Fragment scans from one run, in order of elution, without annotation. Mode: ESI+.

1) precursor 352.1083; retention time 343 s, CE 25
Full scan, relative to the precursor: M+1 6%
{102.128 | 100%; 97.484 | 26%; 81.132 | 6%; 242.922 | 6%; 121.600 | 6%; 140.695 | 5%; 334.487 | 5%; 212.597 | 5%; 82.738 | 5%}

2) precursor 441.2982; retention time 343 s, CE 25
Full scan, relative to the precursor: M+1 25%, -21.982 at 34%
{441.298 | 100%; 403.324 | 17%; 115.890 | 16%; 175.219 | 13%}

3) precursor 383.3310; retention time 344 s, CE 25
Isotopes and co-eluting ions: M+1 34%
{383.330 | 100%; 81.070 | 10%; 184.901 | 7%; 327.138 | 7%}

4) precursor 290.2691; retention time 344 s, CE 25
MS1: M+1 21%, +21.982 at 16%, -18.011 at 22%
{290.267 | 100%; 242.247 | 21%; 90.977 | 11%; 263.190 | 8%; 188.932 | 7%}

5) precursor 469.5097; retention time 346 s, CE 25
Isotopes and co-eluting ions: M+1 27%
{469.509 | 100%; 256.264 | 76%; 284.295 | 71%; 240.269 | 49%; 212.238 | 47%; 258.280 | 35%; 425.030 | 18%; 339.878 | 17%; 259.983 | 17%; 76.964 | 15%}

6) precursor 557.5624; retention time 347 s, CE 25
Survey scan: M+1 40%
{256.264 | 100%; 312.326 | 89%; 284.294 | 52%; 470.017 | 13%; 401.400 | 10%; 383.303 | 10%; 260.235 | 9%; 189.180 | 9%; 160.072 | 8%}

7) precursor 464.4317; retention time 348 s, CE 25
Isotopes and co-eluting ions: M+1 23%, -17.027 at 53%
{196.150 | 100%; 437.437 | 80%; 379.312 | 79%; 83.049 | 78%; 171.139 | 76%}

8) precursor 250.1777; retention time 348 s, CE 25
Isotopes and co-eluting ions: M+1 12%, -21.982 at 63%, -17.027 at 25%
{250.179 | 100%; 241.987 | 13%}

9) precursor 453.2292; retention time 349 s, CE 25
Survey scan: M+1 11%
{102.128 | 100%; 316.871 | 5%; 127.919 | 4%; 95.958 | 3%; 95.938 | 3%}

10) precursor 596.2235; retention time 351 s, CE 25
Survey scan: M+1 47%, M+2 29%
{299.062 | 100%; 167.056 | 36%; 355.069 | 23%; 359.028 | 17%; 415.037 | 17%; 344.977 | 17%; 281.052 | 10%; 285.009 | 10%; 223.063 | 10%; 91.058 | 9%; 149.045 | 8%; 225.041 | 8%; 239.095 | 7%; 517.320 | 6%; 493.710 | 6%; 376.955 | 6%; 179.217 | 6%; 107.028 | 6%}

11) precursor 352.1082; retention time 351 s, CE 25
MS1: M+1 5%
{102.128 | 100%; 153.867 | 7%; 152.962 | 6%; 321.969 | 6%}

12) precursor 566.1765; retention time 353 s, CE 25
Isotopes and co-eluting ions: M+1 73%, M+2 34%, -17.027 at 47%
{223.064 | 100%; 299.063 | 30%; 327.094 | 24%; 334.679 | 19%}

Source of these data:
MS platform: Thermo Q Exactive Orbitrap
Method: positive ion mode
Run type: pooled QC
This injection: material: Renal cancer cells (RCC4); chromatography: Reversed phase; ACQUITY UPLC CSH C18 (150 x 2.1mm,1.7um); sample source: Renal cancer cells (RCC4) Factor Value[Ion
Project: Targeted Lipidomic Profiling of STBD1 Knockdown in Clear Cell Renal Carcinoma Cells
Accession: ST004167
